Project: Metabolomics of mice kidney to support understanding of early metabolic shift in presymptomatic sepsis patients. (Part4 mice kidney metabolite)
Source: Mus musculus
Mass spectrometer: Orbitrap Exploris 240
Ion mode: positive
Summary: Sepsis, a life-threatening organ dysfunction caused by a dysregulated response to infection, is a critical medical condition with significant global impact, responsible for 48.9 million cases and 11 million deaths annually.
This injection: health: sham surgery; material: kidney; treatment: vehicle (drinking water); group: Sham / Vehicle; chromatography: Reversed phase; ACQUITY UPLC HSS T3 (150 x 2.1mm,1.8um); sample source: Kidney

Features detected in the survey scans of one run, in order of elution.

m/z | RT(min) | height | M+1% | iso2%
99.008 | 8.27 | 4.7e5 | - | -
580.365 | 8.27 | 4.6e5 | - | -
343.209 | 8.27 | 3.1e5 | - | -
173.080 | 8.27 | 2.3e5 | - | -
288.922 | 8.27 | 1.8e5 | - | -
469.296 | 8.28 | 1.1e6 | - | -
337.075 | 8.28 | 9.4e5 | 21 | -
315.093 | 8.28 | 9.3e5 | - | -
299.062 | 8.28 | 6.1e5 | - | -
224.062 | 8.28 | 6.1e5 | - | -
332.120 | 8.28 | 5.8e5 | - | -
430.888 | 8.28 | 5.2e5 | - | -
225.060 | 8.28 | 5.2e5 | - | -
298.082 | 8.28 | 4.6e5 | - | -
447.785 | 8.28 | 4.1e5 | - | -
432.885 | 8.28 | 3.6e5 | - | -
299.079 | 8.28 | 3.0e5 | - | -
452.870 | 8.28 | 2.7e5 | - | -
454.867 | 8.28 | 2.0e5 | - | -
288.290 | 8.29 | 1.5e6 | 20 | -
288.253 | 8.29 | 7.6e5 | - | -
268.227 | 8.29 | 7.2e5 | - | -
744.453 | 8.29 | 6.0e5 | - | -
425.270 | 8.29 | 4.8e5 | - | -
656.401 | 8.29 | 3.9e5 | - | -
290.209 | 8.29 | 2.3e5 | - | -
69.045 | 8.30 | 8.6e5 | - | -
612.375 | 8.30 | 3.1e5 | - | -
189.073 | 8.32 | 1.5e6 | - | -
325.201 | 8.32 | 6.2e5 | - | -
567.364 | 8.32 | 3.1e5 | - | -
711.441 | 8.32 | 2.5e5 | 66 | -
194.115 | 8.32 | 2.2e5 | - | -
645.401 | 8.33 | 1.5e6 | 66 | -
667.414 | 8.33 | 8.7e5 | 70 | -
185.154 | 8.33 | 4.4e5 | - | -
337.271 | 8.33 | 4.2e5 | - | -
689.427 | 8.33 | 4.1e5 | 69 | -
167.143 | 8.33 | 3.5e5 | - | -
267.157 | 8.33 | 2.5e5 | - | -
279.195 | 8.34 | 2.2e5 | - | -
121.101 | 8.34 | 1.6e5 | - | -
107.085 | 8.34 | 1.5e5 | - | -
249.183 | 8.35 | 1.5e6 | 17 | -
209.190 | 8.35 | 1.1e6 | - | -
191.179 | 8.35 | 1.1e6 | 15 | -
310.201 | 8.35 | 6.2e5 | - | -
135.117 | 8.35 | 5.1e5 | - | -
153.127 | 8.35 | 4.1e5 | - | -
237.185 | 8.35 | 2.5e5 | - | -
265.156 | 8.35 | 2.4e5 | - | -
244.227 | 8.35 | 1.6e5 | - | -
151.148 | 8.35 | 1.6e5 | - | -
221.117 | 8.36 | 4.9e5 | - | -
304.894 | 8.36 | 4.6e5 | - | -
964.585 | 8.36 | 3.9e5 | - | -
315.157 | 8.36 | 3.4e5 | - | -
245.100 | 8.36 | 2.1e5 | - | -
425.270 | 8.37 | 1.6e6 | 45 | -
832.506 | 8.37 | 1.4e6 | 47 | -
294.206 | 8.37 | 1.0e6 | - | -
876.532 | 8.37 | 7.7e5 | 65 | -
920.559 | 8.37 | 5.6e5 | 54 | -
211.169 | 8.37 | 4.8e5 | - | -
272.258 | 8.37 | 4.2e5 | - | -
438.770 | 8.37 | 2.8e5 | - | -
416.756 | 8.37 | 2.6e5 | - | -
460.781 | 8.37 | 2.5e5 | - | -
307.248 | 8.37 | 2.3e5 | - | -
788.480 | 8.38 | 1.7e6 | 45 | 12
231.159 | 8.38 | 1.5e6 | - | -
175.096 | 8.38 | 7.9e5 | - | -
403.257 | 8.38 | 7.8e5 | 39 | -
101.023 | 8.38 | 4.7e5 | - | -
269.173 | 8.38 | 4.6e5 | - | -
119.034 | 8.38 | 4.2e5 | - | -
253.141 | 8.38 | 2.7e5 | - | -
392.244 | 8.38 | 2.5e5 | - | -
394.743 | 8.38 | 2.0e5 | - | -
157.086 | 8.38 | 1.8e5 | - | -
612.375 | 8.39 | 1.5e6 | 39 | -
568.348 | 8.39 | 1.4e6 | 28 | -
524.322 | 8.39 | 8.9e5 | 29 | -
480.296 | 8.39 | 5.6e5 | - | -
436.270 | 8.39 | 4.3e5 | - | -
312.326 | 8.39 | 3.2e5 | - | -
367.257 | 8.41 | 4.2e5 | - | -
183.102 | 8.44 | 4.9e5 | - | -
330.227 | 8.44 | 3.0e5 | - | -
86.060 | 8.44 | 2.6e5 | - | -
296.222 | 8.44 | 2.2e5 | - | -
216.196 | 8.44 | 1.5e5 | - | -
239.164 | 8.45 | 1.6e6 | 15 | -
205.159 | 8.45 | 8.5e5 | - | -
135.080 | 8.45 | 4.4e5 | - | -
368.301 | 8.45 | 4.1e5 | - | -
256.191 | 8.45 | 4.0e5 | - | -
165.091 | 8.45 | 2.3e5 | - | -
315.157 | 8.45 | 1.9e5 | - | -
450.771 | 8.45 | 1.8e5 | - | -
